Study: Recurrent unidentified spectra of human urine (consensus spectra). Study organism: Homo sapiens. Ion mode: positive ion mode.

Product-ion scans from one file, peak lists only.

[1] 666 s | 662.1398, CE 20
++++ (> 50 %) at m/z 438.0711, 414.0712, 396.0605, 378.0500, 336.0394.
+++ (15–50 %) at m/z 554.0822, 494.0610, 456.0818, 452.0505, 391.0186, 330.9977, 318.0288, 308.0445.
++ (4–15 %) at m/z 492.0820, 466.0663, 464.0502, 439.0551, 354.0499, 350.0550, 349.0083, 322.0602, 290.0340, 275.0077.

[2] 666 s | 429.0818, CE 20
++++ (> 50 %) at m/z 369.0498, 279.0024, 275.0189, 260.9921, 253.1416, 233.0082.
+++ (15–50 %) at m/z 411.1766, 411.1309, 387.0595, 383.0757, 359.0283, 351.1535, 341.0537, 253.1058, 232.9964, 214.9974, 213.0183, 195.0079, 187.0027.
++ (4–15 %) at m/z 429.0857, 342.0133, 293.0284, 279.9640, 253.0708, 251.0187, 247.0237, 214.9858, 205.0128.

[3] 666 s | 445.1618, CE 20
++++ (> 50 %) at m/z 445.1632.
++ (4–15 %) at m/z 320.1355.
+ (≤ 4 %) at m/z 439.8453, 401.1115, 367.8816, 359.0295, 315.0994, 313.0593, 308.1364, 290.9937, 269.1005, 269.0315, 255.0518, 253.0021, 231.9539, 213.2266, 191.0357, 180.1477, 139.0553, 123.0804, 94.8618, 83.1072.

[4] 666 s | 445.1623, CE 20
++++ (> 50 %) at m/z 445.1628.
+ (≤ 4 %) at m/z 359.0289, 335.6749, 325.1073, 320.1363, 287.1173, 274.1993, 269.1038, 241.8449, 215.2548, 172.1962, 151.1272, 136.1165, 116.8964, 63.9786.

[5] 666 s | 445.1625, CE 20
++++ (> 50 %) at m/z 445.1626.
+ (≤ 4 %) at m/z 439.8454, 409.9984, 388.8605, 375.8104, 372.7477, 370.9918, 367.3594, 360.0715, 359.0294, 348.7840, 342.0495, 331.6952, 323.3440, 320.1354, 315.0998, 314.3202, 310.9662, 287.1172, 261.7661, 208.9389, 199.2239, 136.9236, 96.9438, 65.0416.

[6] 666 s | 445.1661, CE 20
++++ (> 50 %) at m/z 445.1628.
++ (4–15 %) at m/z 320.1357.
+ (≤ 4 %) at m/z 439.8458, 359.0296, 339.3365, 318.6766, 312.9879, 300.7403, 283.9588, 282.1553, 281.9946, 279.2120, 265.2166, 219.1902, 195.1859, 178.2147, 147.8576, 53.9333.

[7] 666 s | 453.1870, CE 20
++++ (> 50 %) at m/z 277.1548.
+++ (15–50 %) at m/z 277.1048, 277.0688, 259.1442.
++ (4–15 %) at m/z 424.2036, 348.1089, 333.0260, 331.9602, 316.9504, 314.1214, 291.2060, 277.1272, 276.1252, 260.1027, 259.0981, 164.9216, 159.1127, 82.0827.

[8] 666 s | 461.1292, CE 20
++++ (> 50 %) at m/z 461.1277.
+++ (15–50 %) at m/z 443.1169.
+ (≤ 4 %) at m/z 390.3161, 317.0826, 285.1311, 205.8530, 175.7915, 133.1751, 126.0828, 86.0625, 68.9019, 65.0619, 61.0788.

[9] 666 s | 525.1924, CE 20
++++ (> 50 %) at m/z 393.1526.
++ (4–15 %) at m/z 459.4905, 425.9089, 381.3331, 376.3330, 375.1410, 361.1262, 334.7196, 300.1093, 272.0495, 231.7919, 216.0886, 189.1902, 182.8802, 178.2266, 171.8369, 110.9550, 107.1467.

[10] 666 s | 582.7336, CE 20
++++ (> 50 %) at m/z 407.1891.
++ (4–15 %) at m/z 582.7354.

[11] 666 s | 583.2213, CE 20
++++ (> 50 %) at m/z 583.2214, 407.1891.
++ (4–15 %) at m/z 299.0804, 178.2146.

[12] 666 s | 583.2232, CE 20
++++ (> 50 %) at m/z 583.2219, 407.1898.
++ (4–15 %) at m/z 321.8053, 175.8520, 139.9568.
+ (≤ 4 %) at m/z 501.2070, 265.0577, 86.1114, 84.0634.

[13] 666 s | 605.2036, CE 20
++++ (> 50 %) at m/z 429.1718.
+++ (15–50 %) at m/z 605.2034, 447.1335, 409.1654.
++ (4–15 %) at m/z 429.1182, 321.1227.

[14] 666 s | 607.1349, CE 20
++++ (> 50 %) at m/z 439.0554.
+++ (15–50 %) at m/z 499.0774, 481.0657, 411.0597, 409.0447, 397.0462, 391.0197, 383.0654, 373.0091, 359.0669, 349.0077, 341.0551, 330.9978, 275.0072, 214.9864.
++ (4–15 %) at m/z 457.0647, 401.0778, 395.0662, 369.0496, 323.0445, 318.9979, 311.0084, 303.0021, 287.0092, 268.9980, 250.9870, 249.0076, 232.9969.

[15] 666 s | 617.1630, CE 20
++++ (> 50 %) at m/z 441.1267.

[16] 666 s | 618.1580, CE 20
++++ (> 50 %) at m/z 442.1259.
++ (4–15 %) at m/z 441.1272.

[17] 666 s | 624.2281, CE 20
++++ (> 50 %) at m/z 183.0806.
+++ (15–50 %) at m/z 359.1129.
++ (4–15 %) at m/z 448.1969, 90.0914.

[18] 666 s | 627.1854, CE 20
++++ (> 50 %) at m/z 627.1851.
++ (4–15 %) at m/z 451.1544, 343.0133, 270.1454, 213.1237.
+ (≤ 4 %) at m/z 497.3563, 482.6921, 452.7518, 426.2287, 423.1540, 294.9742, 245.0266, 242.2218, 242.2078, 221.1601, 219.1174, 198.1905, 75.9964, 70.0045.

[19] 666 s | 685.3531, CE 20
++++ (> 50 %) at m/z 325.1917.

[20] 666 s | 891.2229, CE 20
++++ (> 50 %) at m/z 439.0550.
+++ (15–50 %) at m/z 499.0758, 481.0652, 411.0594, 409.0447, 391.0186, 383.0652, 341.0542, 330.9970, 275.0070.
++ (4–15 %) at m/z 427.0542, 419.0654, 401.0761, 397.0447, 395.0651, 373.0075, 369.0494, 359.0653, 349.0082, 329.0607, 323.0437, 318.9966, 311.0084, 287.0071, 249.0079, 232.9965, 214.9864, 199.0215.

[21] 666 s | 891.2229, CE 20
++++ (> 50 %) at m/z 439.0551.
+++ (15–50 %) at m/z 499.0762, 481.0655, 457.0668, 411.0600, 409.0464, 401.0749, 391.0190, 383.0649, 359.0659, 349.0078, 341.0545, 330.9970, 275.0078.
++ (4–15 %) at m/z 607.1332, 427.0551, 419.0664, 397.0437, 395.0648, 373.0072, 329.0606, 329.0177, 311.0083, 307.0786, 293.0181, 268.9970, 249.0065, 232.9968.

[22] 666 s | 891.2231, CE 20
++++ (> 50 %) at m/z 439.0549.
+++ (15–50 %) at m/z 499.0760, 481.0666, 411.0591, 409.0443, 391.0182, 383.0656, 341.0551, 330.9983, 275.0075.
++ (4–15 %) at m/z 419.0656, 401.0769, 397.0448, 395.0641, 373.0095, 359.0641, 349.0085, 329.0608, 323.0449, 318.9981, 311.0078, 300.9868, 293.0167, 268.9963, 249.0074, 232.9971, 199.0217, 178.2253.

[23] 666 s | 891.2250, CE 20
++++ (> 50 %) at m/z 439.0546.
+++ (15–50 %) at m/z 499.0754, 481.0648, 411.0598, 409.0438, 391.0183, 383.0656, 341.0544, 330.9968, 311.0067, 275.0078.
++ (4–15 %) at m/z 871.4557, 685.9680, 607.1342, 423.0596, 419.0637, 401.0763, 397.0439, 395.0650, 373.0101, 369.0492, 359.0649, 349.0083, 329.0618, 318.9967, 268.9975, 232.9963, 104.0646.

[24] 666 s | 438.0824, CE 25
++++ (> 50 %) at m/z 336.0393, 308.0443, 290.0337, 233.0083, 214.9975, 187.0027.
+++ (15–50 %) at m/z 318.0287, 281.0095, 280.0467, 205.0133.
++ (4–15 %) at m/z 378.0518, 354.0499, 326.0550, 317.0093, 316.0491, 311.0211, 309.0042, 299.0202, 293.0098, 292.0491, 280.0619, 277.0145, 275.0193, 262.0383, 257.0087, 238.9987, 238.0385, 159.0078.

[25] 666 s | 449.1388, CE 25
++++ (> 50 %) at m/z 304.1017.
+++ (15–50 %) at m/z 273.1320, 273.0743, 172.0594.
++ (4–15 %) at m/z 449.1358, 317.0975, 273.1595, 273.1077, 168.0265.

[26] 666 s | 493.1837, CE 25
++++ (> 50 %) at m/z 198.0919.

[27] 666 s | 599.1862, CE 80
++++ (> 50 %) at m/z 207.0541, 181.0384, 163.0279, 119.0017, 56.9650.
+++ (15–50 %) at m/z 195.0542, 177.0436, 151.0280, 137.0122, 133.0174.
++ (4–15 %) at m/z 251.0803, 233.0701, 225.0649, 221.0700, 204.0548, 189.0434, 186.0437, 179.0230, 178.2258, 174.0439, 161.0122, 160.0283, 107.0016, 100.9911, 88.9910.

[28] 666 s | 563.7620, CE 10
++++ (> 50 %) at m/z 563.7603.
+++ (15–50 %) at m/z 535.2513, 515.2355, 70.0652.
++ (4–15 %) at m/z 554.7532, 514.7862, 507.2390, 499.7613, 408.3977, 346.3863, 325.1515, 283.0579, 268.1288, 215.1598, 98.9322, 54.9694.
+ (≤ 4 %) at m/z 64.9207.

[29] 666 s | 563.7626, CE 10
++++ (> 50 %) at m/z 563.7613.
+++ (15–50 %) at m/z 535.2507, 515.2349, 268.1291, 70.0653.
++ (4–15 %) at m/z 554.7560, 535.7514, 535.2933, 515.7352, 489.0589, 471.5331, 424.0657, 407.3051, 365.1808, 331.2642, 303.3739, 257.2140, 99.1023, 50.9003.
+ (≤ 4 %) at m/z 248.8726, 62.9326.

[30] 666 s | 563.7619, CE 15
++++ (> 50 %) at m/z 70.0653.
+++ (15–50 %) at m/z 563.7634, 515.2350, 430.2012, 325.1511, 268.1292.
++ (4–15 %) at m/z 535.7531, 535.2529, 520.3734, 515.7366, 507.2397, 479.2289, 478.7286, 438.2005, 430.7055, 429.1060, 387.0941, 386.9287, 367.8525, 360.8884, 345.4001, 337.9804, 283.6984, 237.2468, 211.1091, 207.2189, 178.8424, 148.0169.

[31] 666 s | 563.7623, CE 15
++++ (> 50 %) at m/z 70.0652.
+++ (15–50 %) at m/z 563.7640, 535.2498, 515.2358, 478.7261, 458.7115, 325.1518, 268.1289.
++ (4–15 %) at m/z 535.7501, 495.2198, 491.4913, 468.9066, 461.1599, 422.2021, 382.1780, 368.3075, 320.0027, 264.0356, 251.3053, 250.8960, 249.8264, 165.9802, 147.8266, 108.9198, 84.0455, 61.8872.

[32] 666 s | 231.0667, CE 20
++++ (> 50 %) at m/z 168.0511.
+++ (15–50 %) at m/z 208.0061, 177.0563, 159.0459.
++ (4–15 %) at m/z 231.0671, 222.0616, 213.1278, 213.0562, 207.0568, 203.1072, 203.0900, 201.0076, 189.9787, 185.0962, 185.0603, 176.9852, 175.0406, 166.0359, 163.0281, 154.0539, 149.0743, 145.0483.

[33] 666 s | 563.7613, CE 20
++++ (> 50 %) at m/z 70.0653.
+++ (15–50 %) at m/z 430.2010, 268.1289.
++ (4–15 %) at m/z 478.7276, 458.7099, 438.1989, 401.6897, 378.0192, 325.1506, 319.2470, 304.8241, 276.2428, 260.8353, 253.9809, 249.1027, 214.9942, 120.9639.

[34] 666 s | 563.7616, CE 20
++++ (> 50 %) at m/z 70.0652.
+++ (15–50 %) at m/z 430.1999, 268.1292.
++ (4–15 %) at m/z 554.7550, 535.2491, 507.2391, 501.2372, 496.2438, 495.2187, 486.7254, 479.2263, 478.7281, 458.7126, 450.2166, 444.7144, 438.1991, 430.7012, 426.3535, 401.6896, 382.1722, 378.9907, 325.1499, 296.7534, 281.7544, 252.9750, 211.1080, 178.2271, 177.1563.

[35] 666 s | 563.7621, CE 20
++++ (> 50 %) at m/z 70.0653.
+++ (15–50 %) at m/z 430.2020, 268.1294.
++ (4–15 %) at m/z 554.7544, 535.2549, 515.2352, 479.2290, 478.7282, 478.2314, 438.1976, 430.7027, 402.1914, 325.1512, 269.1332, 211.1079, 178.2271.

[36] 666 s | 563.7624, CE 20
++++ (> 50 %) at m/z 70.0653.
+++ (15–50 %) at m/z 430.2007, 268.1287.
++ (4–15 %) at m/z 555.2561, 535.2497, 515.2347, 458.7106, 438.1994, 401.6903, 387.0148, 325.1510, 296.3437, 276.9932, 211.1073, 172.9265, 164.8704, 111.9028.

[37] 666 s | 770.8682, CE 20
++++ (> 50 %) at m/z 424.2195, 316.1505.
+++ (15–50 %) at m/z 521.2722, 486.2189, 219.0974, 70.0653.
++ (4–15 %) at m/z 740.1171, 678.1381, 647.9248, 605.6856, 600.4327, 583.2719, 496.2732, 407.3715, 367.2001, 359.8307, 317.1544, 300.1554, 268.1295, 254.1494, 219.9682, 88.0547.

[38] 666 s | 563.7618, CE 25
++++ (> 50 %) at m/z 70.0653.
+++ (15–50 %) at m/z 268.1294.
++ (4–15 %) at m/z 430.2007, 402.1907, 401.6905, 381.6739, 325.1512, 316.6557.

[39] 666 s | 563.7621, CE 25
++++ (> 50 %) at m/z 70.0653.
+++ (15–50 %) at m/z 430.2010, 268.1293.
++ (4–15 %) at m/z 535.2487, 438.1983, 430.7018, 401.6901, 325.1511, 211.1075, 171.0760, 86.0599.

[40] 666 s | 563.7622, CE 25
++++ (> 50 %) at m/z 70.0652.
+++ (15–50 %) at m/z 268.1293.
++ (4–15 %) at m/z 560.3023, 473.1666, 473.1277, 430.7031, 430.2003, 407.4642, 387.0150, 381.6746, 372.4068, 335.0902, 325.1505, 316.3626, 315.9698, 307.0583, 284.9909, 239.7466, 237.2998, 185.9130, 157.1553, 126.9280, 58.9330.

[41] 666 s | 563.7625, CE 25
++++ (> 50 %) at m/z 70.0653.
+++ (15–50 %) at m/z 268.1296.
++ (4–15 %) at m/z 559.4713, 535.2519, 531.5766, 504.0121, 495.2240, 449.9692, 443.1903, 430.1995, 401.6896, 387.0130, 381.6731, 345.0086, 325.1507, 307.0571, 211.1076, 196.7830, 88.0384, 62.0629.

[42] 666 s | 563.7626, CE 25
++++ (> 50 %) at m/z 70.0653.
+++ (15–50 %) at m/z 371.2272, 268.1294.
++ (4–15 %) at m/z 562.1086, 495.2091, 471.2732, 464.9325, 430.7035, 430.2012, 401.6908, 363.7843, 325.1506, 291.0569, 287.7255, 280.8473, 196.1032, 144.8624, 131.1641.

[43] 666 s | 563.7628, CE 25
++++ (> 50 %) at m/z 70.0653.
+++ (15–50 %) at m/z 268.1294.
++ (4–15 %) at m/z 517.5560, 440.4745, 431.1082, 430.2011, 401.6893, 371.2267, 369.9588, 329.8548, 325.1509, 302.0884, 228.0983, 211.1083, 200.1028, 197.1330, 188.0361.

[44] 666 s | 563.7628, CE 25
++++ (> 50 %) at m/z 70.0653.
+++ (15–50 %) at m/z 268.1291.
++ (4–15 %) at m/z 535.2536, 507.2389, 505.7325, 471.5728, 458.7127, 431.1074, 430.7024, 430.2010, 416.1995, 409.7650, 384.4453, 382.1743, 325.1507, 324.1306, 211.1075, 117.1040, 97.0928, 67.8987, 60.9679.

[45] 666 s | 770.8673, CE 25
++++ (> 50 %) at m/z 316.1501, 70.0652.
+++ (15–50 %) at m/z 424.2183, 268.1286, 219.0972.
++ (4–15 %) at m/z 640.1768, 598.6209, 583.2722, 551.0058, 521.2723, 510.8139, 486.2192, 438.1976, 437.0118, 425.2220, 409.8719, 396.2230, 369.9678, 368.0516, 325.1509, 319.1261, 317.1542, 300.1558, 199.8183, 171.0759, 135.0976, 114.0657, 86.1067.

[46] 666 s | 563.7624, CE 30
++++ (> 50 %) at m/z 70.0652.
+++ (15–50 %) at m/z 268.1291, 178.2271.
++ (4–15 %) at m/z 538.7486, 526.9259, 504.3551, 448.2213, 438.1985, 401.6908, 384.2229, 366.2120, 325.1501, 237.7455, 211.1076, 209.9244.

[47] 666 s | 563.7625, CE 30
++++ (> 50 %) at m/z 70.0653.
+++ (15–50 %) at m/z 268.1292.
++ (4–15 %) at m/z 438.1996, 381.6754, 325.1506, 228.0979, 211.1076, 71.0685.

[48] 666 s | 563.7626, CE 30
++++ (> 50 %) at m/z 70.0653.
+++ (15–50 %) at m/z 268.1298.
++ (4–15 %) at m/z 401.6915, 387.0794, 382.7549, 240.1346, 225.1551, 225.1435, 211.1076, 162.9652, 142.0571, 81.0881.

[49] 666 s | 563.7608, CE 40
++++ (> 50 %) at m/z 70.0652.
++ (4–15 %) at m/z 495.2189, 307.0580, 268.1286, 211.1077, 171.0760, 143.0810.

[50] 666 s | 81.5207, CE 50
++++ (> 50 %) at m/z 63.9425.
+++ (15–50 %) at m/z 56.9650.

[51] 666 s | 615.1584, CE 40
++++ (> 50 %) at m/z 439.1262, 381.1205.
+++ (15–50 %) at m/z 337.0947, 249.0421.
++ (4–15 %) at m/z 395.1360, 395.1003, 351.1098, 307.0836, 293.0680, 275.0575, 263.0575, 263.0214, 219.0312, 205.0157.
